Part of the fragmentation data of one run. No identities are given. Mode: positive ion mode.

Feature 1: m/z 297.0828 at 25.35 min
[283.031, 999]
[275.136, 529]
[265.021, 500]
[284.032, 463]
[281.053, 452]
[266.999, 370]
[275.151, 352]
[295.224, 321]
[295.196, 303]
[83.085, 268]
[73.047, 237]
[84.959, 235]
[234.965, 233]
[198.942, 221]

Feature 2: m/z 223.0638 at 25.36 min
[101.950, 999]
[84.960, 845]
[207.033, 617]
[209.012, 538]
[208.032, 307]
[143.997, 267]
[131.003, 251]
[75.026, 223]
[191.001, 212]
[137.964, 192]
[117.979, 181]
[85.101, 180]
[192.000, 167]
[211.005, 162]

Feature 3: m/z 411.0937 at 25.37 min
[411.096, 999]
[225.060, 153]
[331.217, 134]
[313.205, 133]
[341.235, 131]
[223.065, 122]
[81.070, 116]
[136.931, 110]
[210.968, 110]
[371.269, 90]
[209.031, 88]
[389.244, 87]
[192.960, 86]
[295.199, 80]

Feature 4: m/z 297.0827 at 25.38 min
[283.031, 999]
[281.052, 436]
[265.021, 323]
[266.999, 313]
[284.031, 240]
[225.043, 203]
[275.135, 178]
[84.961, 168]
[73.046, 147]
[282.051, 145]
[285.029, 134]
[283.051, 126]
[295.228, 121]
[232.930, 114]

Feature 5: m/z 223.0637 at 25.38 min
[207.033, 999]
[209.012, 766]
[101.950, 542]
[84.960, 443]
[191.002, 394]
[73.047, 304]
[208.033, 223]
[75.026, 159]
[210.014, 147]
[209.029, 140]
[119.961, 139]
[155.975, 138]
[192.002, 137]
[117.980, 120]

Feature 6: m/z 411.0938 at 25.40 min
[411.096, 999]
[341.236, 106]
[192.956, 64]
[389.242, 50]
[85.102, 47]
[323.225, 45]
[295.195, 42]
[313.204, 41]
[393.175, 40]
[228.980, 40]
[71.086, 38]
[81.071, 37]
[95.085, 37]
[213.003, 36]

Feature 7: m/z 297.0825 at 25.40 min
[283.031, 999]
[281.051, 472]
[265.021, 290]
[284.032, 250]
[267.000, 192]
[73.047, 148]
[275.136, 140]
[225.045, 130]
[285.028, 99]
[248.990, 93]
[250.936, 82]
[295.196, 81]
[214.918, 80]
[282.052, 77]

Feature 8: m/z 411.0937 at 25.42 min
[411.094, 999]
[192.958, 80]
[85.101, 74]
[210.970, 62]
[301.062, 58]
[223.063, 57]
[225.061, 52]
[227.040, 50]
[225.045, 44]
[341.236, 44]
[226.044, 41]
[272.023, 37]
[375.161, 35]
[387.155, 35]

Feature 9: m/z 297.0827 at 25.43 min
[283.030, 999]
[281.052, 600]
[265.021, 352]
[284.033, 255]
[267.000, 184]
[73.047, 171]
[285.030, 164]
[225.043, 140]
[282.050, 127]
[71.085, 108]
[266.023, 101]
[275.135, 93]
[267.017, 85]
[207.034, 85]

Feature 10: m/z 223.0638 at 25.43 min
[207.034, 999]
[209.012, 433]
[101.950, 402]
[191.001, 399]
[73.047, 326]
[84.960, 311]
[208.035, 190]
[75.026, 168]
[117.980, 167]
[210.009, 140]
[192.001, 131]
[97.969, 114]
[97.991, 103]
[143.995, 93]

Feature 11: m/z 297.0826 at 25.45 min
[283.031, 999]
[281.052, 381]
[284.033, 319]
[265.021, 265]
[266.999, 222]
[282.053, 175]
[285.030, 170]
[275.137, 160]
[73.046, 142]
[225.043, 141]
[85.102, 131]
[266.021, 115]
[268.996, 106]
[84.960, 103]

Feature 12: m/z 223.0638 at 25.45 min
[207.033, 999]
[209.012, 771]
[84.960, 541]
[191.002, 351]
[101.950, 340]
[73.047, 336]
[208.033, 330]
[210.013, 166]
[192.998, 158]
[75.027, 144]
[97.969, 142]
[97.991, 135]
[56.965, 129]
[117.979, 112]

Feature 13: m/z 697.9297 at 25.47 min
[256.228, 999]
[284.223, 854]
[86.097, 705]
[219.135, 367]
[640.394, 238]
[244.093, 231]
[201.124, 190]
[527.310, 187]
[357.177, 182]
[285.226, 178]
[332.219, 172]
[257.232, 169]
[399.250, 151]
[311.173, 110]

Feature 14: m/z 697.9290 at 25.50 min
[256.228, 999]
[284.223, 875]
[86.097, 759]
[219.135, 350]
[244.094, 270]
[527.309, 223]
[332.219, 221]
[640.392, 207]
[201.124, 201]
[357.178, 186]
[257.230, 184]
[285.227, 138]
[311.173, 120]
[399.250, 116]

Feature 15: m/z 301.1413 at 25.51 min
[299.064, 999]
[301.144, 324]
[283.033, 312]
[265.021, 185]
[284.030, 183]
[263.208, 161]
[269.006, 125]
[283.055, 120]
[85.102, 119]
[131.002, 117]
[283.155, 116]
[281.052, 111]
[245.091, 107]
[282.053, 107]

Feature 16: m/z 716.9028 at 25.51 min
[575.506, 999]
[576.508, 422]
[256.228, 163]
[577.513, 92]
[549.492, 62]
[284.222, 61]
[86.096, 57]
[311.258, 54]
[164.008, 49]
[550.494, 37]
[280.266, 30]
[671.454, 29]
[713.491, 29]
[244.096, 29]

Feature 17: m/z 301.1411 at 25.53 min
[299.062, 999]
[281.051, 378]
[245.080, 355]
[253.077, 324]
[271.085, 310]
[263.204, 288]
[301.143, 272]
[84.960, 233]
[85.101, 222]
[131.001, 200]
[285.026, 185]
[149.011, 181]
[212.237, 175]
[284.031, 163]

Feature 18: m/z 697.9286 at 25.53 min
[256.228, 999]
[284.223, 809]
[86.097, 666]
[219.135, 384]
[244.093, 253]
[640.394, 247]
[527.308, 201]
[285.227, 175]
[332.218, 167]
[257.231, 159]
[201.124, 155]
[357.178, 146]
[399.249, 121]
[514.327, 92]

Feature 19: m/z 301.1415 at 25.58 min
[301.143, 999]
[253.076, 499]
[299.060, 285]
[131.003, 256]
[243.136, 248]
[281.051, 240]
[245.078, 204]
[297.063, 196]
[279.058, 171]
[212.919, 157]
[248.941, 157]
[268.990, 155]
[235.065, 153]
[283.032, 149]

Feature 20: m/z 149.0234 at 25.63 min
[65.039, 999]
[121.039, 994]
[68.982, 882]
[121.029, 836]
[86.993, 720]
[128.019, 677]
[149.023, 611]
[96.988, 523]
[105.003, 472]
[82.014, 448]
[110.008, 310]
[84.960, 297]
[66.018, 276]
[64.928, 244]

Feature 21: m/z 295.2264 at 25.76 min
[295.228, 999]
[117.999, 110]
[84.960, 65]
[275.138, 65]
[136.009, 65]
[97.991, 61]
[85.102, 55]
[183.070, 47]
[229.995, 46]
[183.137, 43]
[69.072, 41]
[81.069, 38]
[253.182, 37]
[223.135, 37]

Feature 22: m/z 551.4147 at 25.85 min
[307.231, 999]
[308.234, 180]
[449.199, 160]
[551.419, 53]
[289.221, 47]
[450.202, 46]
[376.105, 38]
[309.230, 35]
[388.105, 34]
[431.186, 31]
[217.164, 31]
[77.005, 28]
[245.195, 26]

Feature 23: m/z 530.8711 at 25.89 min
[449.198, 999]
[450.204, 283]
[361.182, 203]
[362.186, 201]
[431.189, 190]
[447.186, 148]
[192.959, 127]
[467.210, 122]
[225.197, 107]
[311.198, 104]
[433.194, 96]
[71.087, 92]
[99.045, 85]
[192.995, 82]

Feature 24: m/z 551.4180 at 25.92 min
[307.231, 999]
[308.234, 203]
[449.199, 162]
[77.006, 60]
[289.220, 53]
[450.202, 44]
[217.164, 37]
[229.197, 36]
[309.225, 34]
[551.420, 31]
[431.189, 26]
[388.106, 24]
[245.194, 21]

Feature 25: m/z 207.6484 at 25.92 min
[193.076, 999]
[169.076, 260]
[84.960, 177]
[185.071, 68]
[192.068, 60]
[167.061, 32]
[190.032, 26]

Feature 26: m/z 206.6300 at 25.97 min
[84.960, 999]
[193.077, 310]
[169.075, 180]
[190.034, 106]
[185.032, 63]
[178.031, 52]
[100.938, 52]
[120.044, 52]
[125.985, 50]
[71.085, 41]
[185.070, 35]
[199.050, 35]
[149.012, 34]
[70.995, 33]

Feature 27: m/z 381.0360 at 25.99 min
[234.006, 999]
[261.999, 357]
[381.037, 303]
[235.007, 165]
[295.196, 93]
[236.002, 88]
[331.215, 78]
[313.208, 76]
[341.240, 70]
[311.189, 63]
[71.086, 55]
[210.973, 54]
[263.000, 53]
[354.220, 51]

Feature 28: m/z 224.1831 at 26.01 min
[73.047, 999]
[84.960, 979]
[59.031, 355]
[101.950, 298]
[217.058, 293]
[143.997, 291]
[117.981, 283]
[127.975, 263]
[74.047, 233]
[213.060, 183]
[71.086, 157]
[126.968, 157]
[69.070, 153]
[99.062, 148]

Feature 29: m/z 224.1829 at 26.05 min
[73.047, 999]
[84.959, 712]
[59.031, 703]
[101.950, 674]
[117.981, 328]
[217.056, 278]
[213.064, 248]
[119.089, 237]
[81.070, 231]
[74.049, 209]
[99.063, 191]
[171.094, 155]
[145.928, 142]
[163.027, 139]

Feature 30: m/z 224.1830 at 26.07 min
[84.960, 999]
[101.949, 796]
[73.047, 653]
[217.057, 459]
[59.031, 390]
[119.089, 334]
[143.997, 262]
[117.979, 240]
[207.092, 205]
[71.085, 201]
[90.978, 176]
[85.101, 170]
[131.003, 169]
[163.018, 160]

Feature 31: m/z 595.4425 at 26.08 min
[289.221, 999]
[351.257, 879]
[217.161, 409]
[595.440, 310]
[245.197, 240]
[211.088, 187]
[352.258, 173]
[227.184, 154]
[389.241, 138]
[89.060, 137]
[95.087, 131]
[290.224, 120]
[86.097, 117]
[333.246, 115]

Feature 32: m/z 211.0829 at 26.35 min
[193.076, 999]
[169.077, 285]
[194.080, 152]
[185.071, 63]
[192.068, 54]
[170.080, 39]
[167.061, 26]

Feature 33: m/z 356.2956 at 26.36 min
[101.042, 999]
[78.985, 761]
[77.005, 690]
[115.057, 626]
[85.102, 606]
[62.990, 578]
[71.085, 520]
[133.068, 479]
[97.047, 462]
[313.206, 401]
[119.051, 347]
[129.073, 337]
[69.070, 235]
[297.261, 214]

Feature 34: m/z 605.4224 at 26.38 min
[467.374, 999]
[605.425, 277]
[468.378, 215]
[239.238, 123]
[282.279, 120]
[352.153, 102]
[83.086, 89]
[109.101, 72]
[85.102, 72]
[67.054, 66]
[229.143, 60]
[313.273, 52]
[81.070, 52]
[449.203, 50]

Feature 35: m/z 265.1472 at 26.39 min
[71.085, 999]
[259.104, 759]
[241.095, 675]
[245.090, 653]
[255.108, 603]
[213.061, 453]
[227.078, 439]
[199.049, 402]
[217.056, 384]
[85.102, 382]
[231.075, 328]
[195.125, 249]
[249.084, 228]
[204.132, 218]

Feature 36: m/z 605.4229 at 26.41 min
[467.374, 999]
[605.425, 538]
[468.378, 222]
[198.149, 111]
[313.275, 92]
[282.279, 86]
[109.100, 79]
[71.086, 74]
[239.237, 70]
[308.295, 67]
[352.152, 66]
[278.116, 54]
[229.143, 49]
[155.106, 45]

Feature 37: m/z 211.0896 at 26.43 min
[211.087, 999]
[193.076, 466]
[169.076, 133]
[194.080, 67]
[192.068, 23]
[185.072, 22]
[170.080, 14]
[167.061, 13]

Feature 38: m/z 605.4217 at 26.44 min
[467.374, 999]
[605.425, 451]
[468.376, 214]
[109.102, 147]
[239.238, 119]
[352.152, 103]
[313.276, 69]
[155.107, 67]
[282.280, 59]
[71.085, 52]
[198.148, 49]
[229.143, 49]
[465.390, 46]
[447.182, 41]

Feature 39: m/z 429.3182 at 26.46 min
[429.319, 999]
[85.102, 126]
[403.199, 106]
[389.237, 79]
[77.005, 75]
[219.177, 71]
[313.204, 57]
[324.332, 55]
[95.085, 47]
[90.977, 45]
[404.208, 45]
[426.218, 45]
[108.045, 44]
[391.273, 43]

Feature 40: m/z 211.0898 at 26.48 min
[211.087, 999]
[193.076, 459]
[169.076, 135]
[194.080, 63]
[185.071, 28]
[192.069, 16]
[167.061, 15]
[170.080, 14]

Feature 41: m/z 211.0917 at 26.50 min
[193.077, 999]
[169.076, 290]
[194.079, 170]
[185.072, 58]
[192.068, 48]
[170.080, 35]
[167.061, 33]

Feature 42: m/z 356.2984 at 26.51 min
[101.042, 999]
[115.057, 800]
[62.990, 648]
[119.053, 542]
[133.068, 491]
[77.006, 489]
[78.984, 476]
[71.086, 452]
[96.995, 341]
[85.101, 297]
[83.086, 295]
[97.102, 250]
[147.082, 228]
[137.064, 191]

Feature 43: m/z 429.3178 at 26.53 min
[429.320, 999]
[403.203, 156]
[108.045, 87]
[85.101, 78]
[324.327, 71]
[349.168, 67]
[71.086, 61]
[69.069, 57]
[426.220, 51]
[389.240, 47]
[371.166, 45]
[311.292, 44]
[77.005, 39]
[427.220, 35]

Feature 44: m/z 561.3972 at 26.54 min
[561.398, 999]
[296.334, 129]
[449.199, 116]
[297.333, 100]
[475.212, 83]
[390.220, 81]
[391.217, 73]
[81.070, 72]
[89.060, 72]
[389.235, 69]
[83.085, 67]
[95.086, 62]
[233.071, 62]
[213.958, 46]

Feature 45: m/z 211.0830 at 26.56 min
[193.076, 999]
[169.077, 276]
[194.080, 153]
[192.069, 62]
[185.071, 56]
[170.080, 33]
[167.061, 22]

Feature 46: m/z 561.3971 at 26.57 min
[561.400, 999]
[296.333, 133]
[449.198, 81]
[297.335, 63]
[371.162, 46]
[223.135, 44]
[81.069, 43]
[67.055, 42]
[406.125, 39]
[499.279, 34]
[192.957, 31]
[381.033, 31]
[285.242, 30]
[393.173, 30]

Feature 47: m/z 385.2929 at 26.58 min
[385.293, 999]
[71.085, 317]
[368.392, 240]
[210.968, 141]
[60.044, 113]
[383.442, 106]
[192.959, 106]
[85.101, 104]
[333.141, 101]
[228.979, 92]
[382.444, 90]
[219.178, 77]
[81.070, 77]
[291.096, 72]

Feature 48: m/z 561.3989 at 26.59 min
[561.399, 999]
[296.332, 237]
[391.211, 87]
[83.086, 77]
[389.220, 76]
[81.071, 75]
[431.189, 74]
[449.197, 62]
[558.403, 61]
[475.210, 60]
[232.143, 57]
[89.059, 56]
[292.005, 56]
[559.378, 54]

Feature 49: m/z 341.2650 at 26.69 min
[341.268, 999]
[240.234, 86]
[205.037, 75]
[212.068, 75]
[69.070, 72]
[71.085, 69]
[313.201, 67]
[338.281, 60]
[81.069, 55]
[223.981, 53]
[79.002, 53]
[339.281, 51]
[185.043, 50]
[202.046, 48]

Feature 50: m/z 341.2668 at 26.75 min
[341.267, 999]
[71.086, 117]
[210.971, 95]
[240.234, 79]
[275.136, 77]
[212.919, 71]
[296.298, 68]
[142.941, 62]
[299.189, 61]
[232.112, 55]
[331.219, 55]
[221.014, 53]
[301.138, 53]
[313.207, 49]

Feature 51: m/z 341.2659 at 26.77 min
[341.268, 999]
[221.016, 150]
[301.143, 82]
[71.086, 75]
[209.050, 66]
[97.991, 57]
[126.129, 53]
[205.108, 50]
[211.122, 46]
[230.034, 45]
[137.082, 43]
[145.019, 42]
[77.006, 42]
[90.976, 42]

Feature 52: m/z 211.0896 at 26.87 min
[211.087, 999]
[193.076, 460]
[169.076, 137]
[194.080, 61]
[185.072, 35]
[192.068, 18]
[170.080, 18]
[167.061, 12]

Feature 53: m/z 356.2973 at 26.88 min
[77.005, 999]
[71.086, 750]
[119.053, 675]
[115.058, 564]
[62.990, 483]
[133.069, 463]
[78.984, 448]
[97.101, 430]
[103.022, 397]
[113.042, 356]
[101.043, 344]
[96.994, 283]
[291.204, 276]
[95.016, 262]

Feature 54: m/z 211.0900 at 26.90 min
[211.087, 999]
[193.076, 456]
[169.076, 127]
[194.080, 61]
[192.069, 27]
[185.071, 22]
[170.080, 17]
[167.061, 14]

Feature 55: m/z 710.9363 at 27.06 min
[575.506, 999]
[282.243, 659]
[164.009, 516]
[669.448, 422]
[310.239, 419]
[571.472, 389]
[86.097, 388]
[549.488, 261]
[576.508, 243]
[219.136, 237]
[572.476, 219]
[670.453, 191]
[666.405, 183]
[332.218, 134]

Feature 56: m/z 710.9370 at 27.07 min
[575.504, 999]
[282.243, 800]
[310.238, 570]
[164.009, 527]
[86.097, 485]
[669.449, 450]
[571.471, 385]
[219.134, 301]
[549.489, 242]
[670.451, 228]
[576.510, 218]
[244.094, 166]
[572.475, 143]
[357.177, 127]

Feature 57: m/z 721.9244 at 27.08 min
[282.243, 999]
[86.096, 636]
[310.239, 466]
[577.512, 351]
[89.059, 232]
[578.518, 212]
[549.488, 202]
[311.261, 182]
[201.122, 176]
[239.238, 162]
[264.232, 159]
[564.507, 154]
[563.503, 147]
[468.381, 140]

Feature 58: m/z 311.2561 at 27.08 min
[311.257, 999]
[309.195, 214]
[71.086, 177]
[98.976, 177]
[85.102, 154]
[77.005, 145]
[223.047, 138]
[229.999, 138]
[270.283, 136]
[204.897, 130]
[273.095, 130]
[205.037, 125]
[257.163, 125]
[257.138, 119]

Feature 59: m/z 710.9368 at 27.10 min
[575.505, 999]
[164.009, 551]
[282.243, 524]
[310.239, 480]
[669.449, 424]
[571.472, 372]
[86.097, 365]
[219.135, 284]
[549.491, 223]
[244.094, 180]
[670.450, 169]
[576.510, 140]
[332.220, 139]
[201.124, 132]

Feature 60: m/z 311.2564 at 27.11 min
[311.257, 999]
[309.197, 303]
[214.874, 173]
[83.085, 160]
[147.051, 158]
[58.994, 136]
[275.169, 132]
[223.049, 127]
[301.152, 125]
[215.181, 123]
[272.009, 121]
[175.039, 114]
[259.142, 114]
[287.116, 114]

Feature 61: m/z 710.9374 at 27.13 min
[575.505, 999]
[310.239, 492]
[669.449, 488]
[164.009, 484]
[282.243, 437]
[571.472, 409]
[86.097, 390]
[549.492, 253]
[284.260, 223]
[572.476, 194]
[219.136, 192]
[576.506, 175]
[670.449, 172]
[312.255, 153]

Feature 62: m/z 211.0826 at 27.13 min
[193.077, 999]
[169.077, 276]
[194.080, 165]
[185.072, 55]
[192.069, 52]
[170.080, 39]
[167.061, 34]

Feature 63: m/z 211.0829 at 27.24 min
[193.076, 999]
[169.076, 298]
[194.080, 147]
[185.072, 60]
[170.080, 48]
[192.068, 45]
[167.061, 30]

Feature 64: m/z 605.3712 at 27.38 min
[387.200, 999]
[467.375, 896]
[361.185, 531]
[468.378, 303]
[388.205, 249]
[219.013, 245]
[360.176, 121]
[239.239, 114]
[311.203, 96]
[313.275, 85]
[389.201, 83]
[109.101, 81]
[352.155, 79]
[282.283, 76]

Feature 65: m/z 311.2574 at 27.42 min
[311.256, 999]
[71.085, 149]
[85.101, 149]
[84.960, 129]
[225.044, 126]
[229.992, 117]
[289.150, 106]
[213.056, 89]
[135.000, 87]
[154.018, 87]
[215.082, 87]
[254.867, 83]
[109.100, 80]
[257.143, 80]

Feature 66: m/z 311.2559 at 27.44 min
[311.256, 999]
[95.085, 170]
[77.007, 169]
[136.007, 123]
[205.042, 121]
[223.050, 120]
[211.145, 118]
[67.054, 117]
[134.940, 86]
[131.087, 74]
[56.057, 72]
[215.010, 72]
[294.963, 72]
[87.011, 70]

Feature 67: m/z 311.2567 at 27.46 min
[311.258, 999]
[117.996, 120]
[184.892, 115]
[227.095, 92]
[245.071, 87]
[75.046, 86]
[158.188, 86]
[205.035, 86]
[291.894, 84]
[77.006, 81]
[116.985, 79]
[214.102, 79]
[247.020, 79]
[62.990, 76]

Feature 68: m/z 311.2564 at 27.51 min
[311.256, 999]
[85.101, 275]
[82.943, 162]
[227.010, 108]
[153.018, 106]
[157.050, 104]
[69.072, 102]
[137.130, 102]
[173.073, 102]
[199.167, 102]
[301.149, 100]
[95.087, 98]
[264.942, 98]
[102.021, 96]

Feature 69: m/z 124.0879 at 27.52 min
[122.097, 999]
[84.960, 946]
[78.034, 380]
[80.049, 299]
[124.087, 244]
[81.070, 202]
[116.972, 180]
[57.934, 168]
[67.054, 165]
[79.054, 147]
[102.970, 147]
[107.073, 143]
[79.041, 99]
[84.912, 95]

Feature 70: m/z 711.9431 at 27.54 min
[575.506, 999]
[164.009, 325]
[669.449, 297]
[571.470, 280]
[86.097, 269]
[312.254, 265]
[284.260, 249]
[576.509, 192]
[219.134, 179]
[549.491, 140]
[244.094, 130]
[670.454, 123]
[572.475, 112]
[201.124, 108]

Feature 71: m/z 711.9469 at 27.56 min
[575.505, 999]
[312.254, 526]
[284.260, 517]
[164.009, 370]
[86.097, 363]
[571.472, 331]
[576.505, 315]
[669.449, 257]
[549.489, 209]
[668.426, 183]
[285.263, 161]
[201.124, 147]
[244.093, 143]
[357.177, 140]

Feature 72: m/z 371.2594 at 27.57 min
[203.072, 999]
[371.261, 384]
[202.064, 313]
[215.958, 145]
[205.068, 129]
[71.086, 114]
[95.084, 81]
[85.101, 78]
[204.076, 66]
[97.102, 60]
[368.428, 53]
[185.948, 46]
[67.054, 45]
[210.969, 45]

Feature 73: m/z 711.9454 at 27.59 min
[575.505, 999]
[284.259, 964]
[312.254, 704]
[86.097, 531]
[164.009, 441]
[669.448, 368]
[576.508, 306]
[571.470, 281]
[219.135, 258]
[332.218, 212]
[555.340, 192]
[244.094, 181]
[668.427, 161]
[285.262, 149]

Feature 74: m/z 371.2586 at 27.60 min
[203.072, 999]
[371.261, 356]
[202.064, 340]
[204.076, 160]
[285.009, 83]
[331.104, 50]
[73.047, 49]
[369.234, 49]
[69.070, 47]
[184.890, 47]
[266.998, 46]
[233.098, 46]
[301.150, 41]
[368.420, 40]

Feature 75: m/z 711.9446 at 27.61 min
[575.506, 999]
[312.254, 743]
[284.260, 733]
[86.097, 507]
[164.009, 384]
[219.135, 344]
[244.093, 289]
[576.509, 286]
[571.472, 280]
[669.449, 255]
[313.258, 193]
[668.424, 186]
[332.218, 165]
[572.475, 156]

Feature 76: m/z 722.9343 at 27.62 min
[284.260, 999]
[312.255, 661]
[86.096, 373]
[244.095, 325]
[285.264, 208]
[427.281, 150]
[357.177, 142]
[89.061, 133]
[313.257, 125]
[555.339, 103]
[664.369, 99]
[685.424, 88]
[549.485, 84]
[245.094, 75]

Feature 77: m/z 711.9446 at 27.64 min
[575.504, 999]
[284.259, 759]
[312.255, 717]
[86.096, 597]
[164.009, 347]
[669.447, 307]
[219.135, 303]
[576.509, 295]
[571.471, 287]
[244.094, 187]
[357.179, 180]
[332.219, 169]
[668.427, 159]
[555.340, 155]

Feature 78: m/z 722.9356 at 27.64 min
[284.258, 999]
[312.253, 528]
[86.096, 298]
[285.261, 176]
[664.366, 148]
[244.093, 133]
[313.259, 118]
[563.507, 115]
[219.138, 80]
[164.007, 78]
[366.375, 76]
[550.492, 74]
[357.180, 70]
[445.306, 65]

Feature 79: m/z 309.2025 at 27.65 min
[184.885, 999]
[202.897, 965]
[220.906, 907]
[272.879, 831]
[309.206, 814]
[90.977, 621]
[71.087, 613]
[151.980, 613]
[290.889, 512]
[104.069, 470]
[192.908, 470]
[278.204, 437]
[221.908, 428]
[139.110, 420]

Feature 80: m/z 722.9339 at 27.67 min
[284.259, 999]
[312.255, 758]
[86.097, 527]
[285.264, 389]
[115.076, 217]
[313.260, 212]
[444.310, 210]
[313.272, 196]
[549.481, 193]
[282.245, 191]
[536.306, 190]
[244.091, 180]
[551.506, 165]
[325.275, 141]

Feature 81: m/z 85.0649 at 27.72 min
[70.065, 999]
[67.016, 240]
[57.935, 183]
[58.066, 149]
[68.050, 149]
[83.017, 146]
[56.965, 115]

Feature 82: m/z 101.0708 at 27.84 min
[59.060, 999]
[60.044, 103]
[93.057, 66]
[74.097, 58]
[82.013, 46]
[79.018, 30]
[80.049, 30]
[81.057, 29]
[60.063, 27]
[74.059, 26]
[60.057, 24]

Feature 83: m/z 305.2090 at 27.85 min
[263.205, 999]
[305.209, 420]
[264.208, 315]
[265.202, 140]
[77.006, 125]
[85.101, 114]
[184.885, 89]
[169.017, 57]
[71.085, 54]
[234.128, 54]
[267.163, 45]
[182.889, 41]
[244.044, 38]
[246.064, 38]

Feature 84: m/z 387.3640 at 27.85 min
[385.294, 999]
[71.086, 523]
[296.330, 356]
[387.364, 279]
[91.055, 251]
[219.180, 238]
[85.101, 200]
[225.042, 165]
[57.069, 157]
[69.071, 112]
[343.130, 104]
[210.971, 95]
[385.350, 82]
[149.030, 81]

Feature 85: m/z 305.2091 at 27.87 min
[263.206, 999]
[202.895, 386]
[77.006, 380]
[71.086, 252]
[184.883, 179]
[305.212, 142]
[238.918, 140]
[85.101, 130]
[264.207, 121]
[303.177, 102]
[279.921, 89]
[81.069, 86]
[251.201, 84]
[207.098, 79]

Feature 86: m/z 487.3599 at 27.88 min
[487.361, 999]
[101.071, 124]
[419.177, 94]
[449.201, 61]
[401.171, 60]
[201.099, 42]
[357.145, 42]
[237.147, 36]
[449.028, 35]
[105.069, 33]
[118.968, 33]
[244.164, 33]
[197.925, 32]
[59.061, 31]

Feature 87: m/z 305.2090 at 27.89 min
[263.205, 999]
[77.005, 501]
[264.205, 350]
[220.906, 233]
[71.085, 214]
[184.885, 198]
[91.054, 144]
[85.100, 117]
[202.897, 109]
[132.113, 97]
[95.016, 93]
[107.070, 89]
[218.927, 89]
[242.868, 89]

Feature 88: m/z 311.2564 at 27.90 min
[311.256, 999]
[204.900, 122]
[247.086, 116]
[229.134, 113]
[247.967, 109]
[72.087, 103]
[152.951, 98]
[234.007, 98]
[200.053, 94]
[112.991, 92]
[185.129, 92]
[294.182, 92]
[111.021, 90]
[248.900, 90]

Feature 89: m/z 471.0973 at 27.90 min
[471.095, 999]
[469.352, 568]
[307.232, 307]
[210.938, 264]
[80.948, 258]
[196.923, 243]
[234.973, 225]
[239.078, 216]
[426.218, 191]
[405.160, 173]
[301.061, 170]
[277.825, 167]
[281.115, 164]
[431.334, 152]

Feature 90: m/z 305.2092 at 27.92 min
[263.205, 999]
[71.086, 259]
[77.006, 228]
[85.101, 169]
[305.207, 134]
[67.055, 121]
[91.054, 120]
[212.238, 107]
[220.906, 103]
[57.070, 96]
[265.199, 91]
[99.118, 86]
[202.893, 81]
[107.069, 65]

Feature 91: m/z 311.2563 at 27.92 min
[311.257, 999]
[80.948, 130]
[71.086, 124]
[84.960, 115]
[91.055, 115]
[214.872, 113]
[69.069, 105]
[201.044, 105]
[284.209, 105]
[209.116, 103]
[262.921, 103]
[211.140, 99]
[169.103, 97]
[249.011, 97]

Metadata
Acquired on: maXis
Run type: blank
Dataset: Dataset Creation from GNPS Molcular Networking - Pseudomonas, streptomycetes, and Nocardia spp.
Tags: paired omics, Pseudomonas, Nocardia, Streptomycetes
